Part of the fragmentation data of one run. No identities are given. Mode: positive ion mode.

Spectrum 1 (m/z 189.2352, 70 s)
115.0835;7.7
169.9705;100.0
170.4004;34.5
171.0844;35.5

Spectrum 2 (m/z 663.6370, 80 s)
399.9335;7.1
400.9792;3.1
495.1870;20.4
496.2220;5.6
504.0374;3.7
534.9024;4.8
535.9830;6.0
551.2503;71.1
552.2448;26.3
600.0584;11.8
602.9492;3.4
607.3043;100.0
608.2601;32.7
608.4456;6.5
609.4180;4.0
631.0245;23.7
631.9978;20.3
633.0833;7.0
645.1934;3.5
646.0123;4.2
646.9781;3.0

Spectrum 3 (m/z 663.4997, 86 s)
399.9710;7.4
471.9965;3.1
495.2269;16.8
496.2368;10.1
534.9397;5.0
551.2412;64.5
552.2861;23.0
553.3068;5.7
599.0394;4.3
600.1128;10.6
601.0871;3.4
607.2896;100.0
608.2921;36.2
609.2568;4.3
626.0496;3.7
631.0369;22.2
631.9886;17.1
633.0778;4.3
645.9471;4.7

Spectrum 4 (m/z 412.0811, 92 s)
137.0544;3.3
162.1150;5.9
163.0346;4.5
190.0779;10.5
276.9422;30.9
277.9278;11.8
283.2062;17.6
284.1398;4.4
288.9600;4.6
319.9187;4.7
325.9995;3.2
335.9780;5.4
347.9308;27.3
348.9241;9.7
352.1072;4.0
366.0029;3.0
369.2164;4.6
370.0894;4.6
379.3746;5.7
379.9284;100.0
380.9278;19.9
381.9120;5.9
395.8779;3.5
404.4907;3.0

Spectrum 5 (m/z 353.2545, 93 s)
165.0258;67.7
165.9959;6.6
214.9657;100.0
217.0028;26.4
221.2360;7.9
221.9152;5.9
241.0529;5.6
248.9495;11.3
259.0286;5.1
260.0526;5.4
285.0055;95.3
285.9770;10.9
286.9674;10.0
293.0086;6.6
293.8406;6.3
300.9581;8.1
301.9877;5.0
307.0546;18.1
308.9479;21.3
310.0854;6.3
311.0195;12.5
312.1902;5.9
312.8662;8.5
316.0626;5.2
320.9789;26.3
321.9620;11.8
325.3665;11.0
326.0237;5.6
334.0614;30.6
334.6985;6.0
335.1245;17.3
336.0565;12.0
336.9384;6.1
337.1505;5.8
337.8616;9.9
338.9595;4.7

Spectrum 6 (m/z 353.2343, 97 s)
155.9593;6.8
165.0437;75.1
191.0460;13.3
205.9756;5.6
214.9948;100.0
215.9776;9.3
216.9125;14.8
220.9981;11.3
268.0314;5.8
284.9511;57.9
286.0306;18.8
286.9925;13.3
293.0054;5.9
305.0219;6.7
307.0157;7.3
308.1333;9.9
308.9799;7.4
311.0775;6.1
320.0030;17.6
320.9787;20.8
321.9396;7.6
324.0744;8.0
324.8679;6.1
327.8658;5.5
330.0331;7.3
331.2373;16.2
331.8550;7.5
333.0699;6.5
334.0651;61.5
335.0032;25.9
336.2115;15.0
336.8165;9.4
338.2011;10.0
339.3657;8.3
350.7329;5.7
351.7012;6.0

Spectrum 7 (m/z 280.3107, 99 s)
148.0019;11.9
149.0482;4.8
153.0396;13.9
154.0014;3.4
167.1458;3.3
168.0774;3.9
180.0440;100.0
181.0285;8.5
182.0793;13.0
183.1210;3.2
188.0969;4.1
205.0008;5.5
206.0250;8.1
221.0689;3.9
231.0557;4.2
245.2024;4.2
249.0654;27.8
257.9855;4.1
263.2223;5.1
265.0532;3.9
267.0532;4.7

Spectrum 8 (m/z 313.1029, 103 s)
109.0724;28.0
123.0636;9.2
135.1469;11.0
152.9921;16.7
157.9919;8.6
166.0533;22.1
185.0532;11.1
189.0535;10.5
201.0760;19.4
214.8996;11.0
227.1778;11.0
235.1154;7.3
237.0535;9.9
237.2451;11.1
237.9589;13.4
248.9306;11.1
249.1140;10.5
250.9596;10.8
252.1180;10.0
253.1469;10.6
256.9944;11.4
277.2073;20.4
278.9589;13.2
279.1818;22.5
280.7842;11.8
284.9605;11.1
285.7057;25.4
293.2319;45.2
293.9531;20.2
294.2104;10.9
295.0767;12.0
296.3184;100.0
297.3716;14.3
307.0532;15.5

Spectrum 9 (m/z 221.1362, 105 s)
107.1468;8.5
121.0549;31.2
145.0528;18.4
152.1785;30.6
160.9594;20.3
162.0477;18.0
163.1714;21.2
175.1151;12.5
177.2069;15.8
177.9282;10.1
178.9282;8.8
189.0309;62.1
190.0826;11.1
190.9902;6.5
201.0799;12.5
201.9236;11.8
203.0933;100.0
214.0747;3.9

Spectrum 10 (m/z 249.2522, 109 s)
189.0409;100.0
190.0338;11.0
216.9917;14.0
231.1185;8.7

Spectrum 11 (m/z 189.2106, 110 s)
109.1150;47.8
119.0745;95.2
125.8967;32.9
143.1425;11.0
147.1155;50.0
159.0219;23.0
169.0844;100.0
169.9906;29.3
170.9657;44.7
175.9595;45.1

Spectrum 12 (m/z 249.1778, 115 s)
189.0250;100.0
190.0169;10.4
217.0252;17.7
221.0771;3.0
231.0540;7.1

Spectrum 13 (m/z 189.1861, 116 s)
114.9937;100.0
142.0810;6.4
149.8969;35.7
160.2093;31.1

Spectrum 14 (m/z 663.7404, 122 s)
399.9815;12.0
495.2470;10.7
496.2482;8.9
534.9491;8.8
551.2673;58.9
552.2830;27.3
553.2144;4.9
569.0013;3.5
587.8567;3.5
599.9923;7.7
600.8411;4.6
607.2998;100.0
607.9200;5.4
608.2742;31.9
609.2570;7.1
614.0604;3.2
630.9872;24.1
632.0134;24.4
633.0445;8.6
645.9295;4.7
646.1568;3.3
646.7219;3.6
647.2652;3.3

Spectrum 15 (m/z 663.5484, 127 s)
399.9299;7.9
401.0057;3.3
471.9463;5.8
495.2328;20.0
496.2076;5.3
502.1099;3.9
502.9876;5.6
503.9156;3.4
535.0175;9.8
536.0113;3.9
551.2566;65.7
552.2445;20.2
553.2972;4.3
599.0430;5.8
599.9624;6.9
601.0994;5.8
607.3179;100.0
608.3276;28.3
616.9386;3.9
630.1089;3.8
631.0208;21.3
632.0049;26.3
633.0015;8.3
645.0781;3.4
645.9682;5.1
647.3166;7.4

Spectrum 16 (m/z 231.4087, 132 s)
119.1157;5.3
120.0523;5.2
131.0528;10.3
149.0533;8.0
156.9781;4.9
161.1234;5.9
169.9599;6.5
170.1569;5.3
171.0493;28.6
175.0187;65.0
176.0481;4.4
181.1138;5.8
182.1763;3.0
185.0801;12.4
185.9903;5.6
189.0868;11.4
195.0532;6.5
201.9619;6.9
203.1744;6.0
213.0405;100.0
213.9118;6.4
215.0760;8.1

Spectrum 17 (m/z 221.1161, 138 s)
117.8653;23.3
145.0219;20.0
146.9848;3.1
148.0524;6.3
150.0845;22.7
159.1416;4.3
161.0840;31.2
175.0828;5.8
191.1179;73.8
203.0111;100.0
203.7710;7.2

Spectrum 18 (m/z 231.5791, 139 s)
107.0737;9.2
157.0020;6.4
170.0872;15.2
175.0374;55.5
176.0929;17.6
181.9591;11.5
182.2200;6.2
187.0554;3.5
188.0672;10.9
197.9597;9.4
201.0661;12.0
202.9872;8.2
203.1813;11.1
205.1779;3.1
208.8644;3.4
209.8655;7.7
212.0786;53.7
213.0608;100.0
214.1150;27.6
215.0394;8.8

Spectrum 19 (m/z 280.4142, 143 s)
115.1156;3.9
135.0838;3.3
137.0284;3.2
149.9941;4.8
153.1048;13.4
178.0657;3.0
180.0500;100.0
181.0520;11.7
182.1017;6.6
182.9756;3.3
191.0432;3.3
205.0537;8.0
208.8918;3.4
219.0388;4.1
220.9816;3.2
230.0560;4.2
249.0708;16.8
252.1371;3.4
257.9678;8.9
261.1445;3.4
263.1211;3.9
264.0991;3.4

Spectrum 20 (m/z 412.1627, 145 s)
162.1073;5.1
190.0403;9.9
191.0683;8.5
207.0929;3.0
221.1689;3.8
276.9156;43.8
283.1570;3.8
288.9512;5.2
290.3491;3.6
318.9619;4.4
320.0034;4.6
336.1731;3.8
338.0559;5.9
347.9286;46.3
348.8994;8.4
356.9951;3.5
366.0670;5.2
370.2299;3.2
378.9885;3.3
379.9408;100.0
380.3570;3.3
380.9215;22.0
381.9080;3.4
383.3086;4.4
384.0676;6.4
389.4601;3.3
395.3769;6.8
405.9962;3.1

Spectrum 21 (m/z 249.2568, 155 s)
189.0045;100.0
190.0255;10.4
216.9938;15.3
231.0955;12.0

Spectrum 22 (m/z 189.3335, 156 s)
121.0825;19.5
133.8343;45.9
160.8963;100.0
163.8542;8.6
165.8339;51.3
171.1138;39.7

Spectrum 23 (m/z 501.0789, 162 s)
233.9190;6.0
264.0529;10.6
337.1404;7.8
338.0550;8.6
339.2013;6.3
436.0423;37.9
437.0869;16.9
438.9065;4.1
439.1452;3.8
456.8945;8.9
468.0271;100.0
469.0224;46.1
470.0757;9.8
471.0374;13.1
472.2076;13.2
473.1915;10.8
476.0908;3.2
483.0912;4.7
490.3790;4.7

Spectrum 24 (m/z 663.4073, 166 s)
334.0684;3.5
399.9894;8.2
412.9258;3.8
495.2461;7.9
496.2261;7.1
502.9359;6.4
503.9247;7.2
534.9855;8.9
535.9814;4.9
551.2146;63.5
552.2686;25.6
553.2529;4.3
567.8474;4.2
598.1445;3.6
598.8369;3.5
599.9409;8.5
601.1592;4.4
607.2751;100.0
607.7081;3.6
608.2889;41.5
608.4524;5.6
611.3997;3.8
616.7415;4.0
618.9374;3.9
622.1229;4.8
625.9647;3.9
630.7007;5.6
631.0176;30.3
632.0392;29.4
632.6984;4.5
633.0015;5.4
639.0572;3.8
643.5458;3.3
643.9779;8.4
646.0255;3.5
647.4280;6.1

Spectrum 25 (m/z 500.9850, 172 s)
188.8969;3.7
233.9485;6.7
248.0066;4.3
261.1135;3.6
263.9904;5.9
337.1440;10.2
338.1417;12.2
339.1201;4.2
382.1315;4.2
388.0531;3.8
424.8977;3.4
427.0467;3.0
436.0416;33.4
436.9840;20.2
438.0473;5.7
441.0845;5.2
453.0551;6.2
463.2718;3.5
464.0796;3.8
466.9841;6.9
468.0561;100.0
469.0315;51.0
470.0309;21.9
471.0655;25.5
472.2754;15.3
473.2160;8.0
474.2328;4.2
480.2257;3.8
480.9478;3.0
481.4602;4.3
481.8683;3.5
482.1199;3.9
482.9099;4.9
483.9008;6.8
495.7093;3.1

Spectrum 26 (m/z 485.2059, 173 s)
278.8065;13.3
282.9786;18.3
296.8030;12.4
325.9101;20.0
328.0319;38.1
354.0448;37.9
355.0085;14.1
356.9457;55.5
357.9807;22.2
367.0064;12.0
389.0551;11.9
407.0731;11.9
420.8414;18.2
421.0982;48.3
422.0460;24.9
424.0013;14.2
436.0991;16.4
436.4958;12.9
437.9595;16.4
439.1278;14.2
447.9991;19.2
450.9958;12.1
451.9326;18.7
453.0500;100.0
454.0600;99.4
454.9720;44.1
455.9893;50.3
456.2021;36.6
457.0452;45.5
459.1395;42.6
464.9812;16.4
466.0957;14.9
467.0974;19.5
467.9359;29.3
469.0088;18.1
474.4944;18.6

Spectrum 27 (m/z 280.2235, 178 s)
147.9926;3.8
149.0096;3.0
149.9311;3.6
153.0797;10.9
160.9751;3.1
180.0465;100.0
181.0591;9.6
182.0684;13.9
200.9754;8.3
203.2132;3.2
209.1408;3.4
219.0097;7.1
219.9937;3.3
221.0716;5.3
234.9162;3.7
243.1248;5.7
249.0604;5.6
251.9589;4.5
258.0077;7.2
260.2419;3.5
263.0704;7.0
264.0786;5.8

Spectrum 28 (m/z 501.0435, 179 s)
219.0313;6.2
221.0142;3.3
264.0169;8.3
304.9780;3.3
337.0950;9.7
338.1460;7.5
339.2114;4.9
360.0983;3.2
404.9953;3.5
410.2246;9.2
420.8512;9.3
430.9905;3.2
436.0491;34.9
436.9925;17.2
438.0556;6.2
439.1322;4.7
440.8509;3.5
441.9168;5.7
454.0944;6.5
455.3024;3.2
456.0372;3.2
460.0660;4.5
460.7583;3.6
463.9830;5.0
468.0378;100.0
469.0318;60.7
469.7565;4.5
469.9928;15.2
470.9384;8.0
471.2333;10.8
472.2208;12.8
473.1844;9.4
474.9859;7.6
482.0537;7.9
484.0347;6.1
490.9387;4.4

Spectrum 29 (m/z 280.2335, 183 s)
124.0261;4.5
135.0478;4.7
148.1629;10.6
153.0554;5.6
154.0565;4.4
164.0781;4.3
180.0375;100.0
181.0303;10.3
182.0385;15.4
198.1155;3.9
217.9826;6.2
219.1585;12.7
234.0510;5.5
234.8564;4.9
236.9863;3.8
243.1104;8.9
245.2607;6.4
249.0747;17.1
258.0563;6.2
261.1678;5.7
262.0766;7.1
263.2057;10.3

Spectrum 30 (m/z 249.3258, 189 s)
189.0436;100.0
190.0081;9.9
216.9955;15.1
231.1031;13.6

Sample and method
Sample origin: Fungi
Acquired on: amaZon X
Study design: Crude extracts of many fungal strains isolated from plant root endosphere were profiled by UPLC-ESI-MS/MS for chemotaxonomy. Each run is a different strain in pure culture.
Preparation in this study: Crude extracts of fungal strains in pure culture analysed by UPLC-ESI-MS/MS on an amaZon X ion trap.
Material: crude extract of pure fungal culture
Method: UPLC-ESI-MS/MS, amaZon X
Setting: root endosphere isolate
Dataset: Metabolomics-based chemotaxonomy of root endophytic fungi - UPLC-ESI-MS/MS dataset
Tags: Endophytes, Fungi
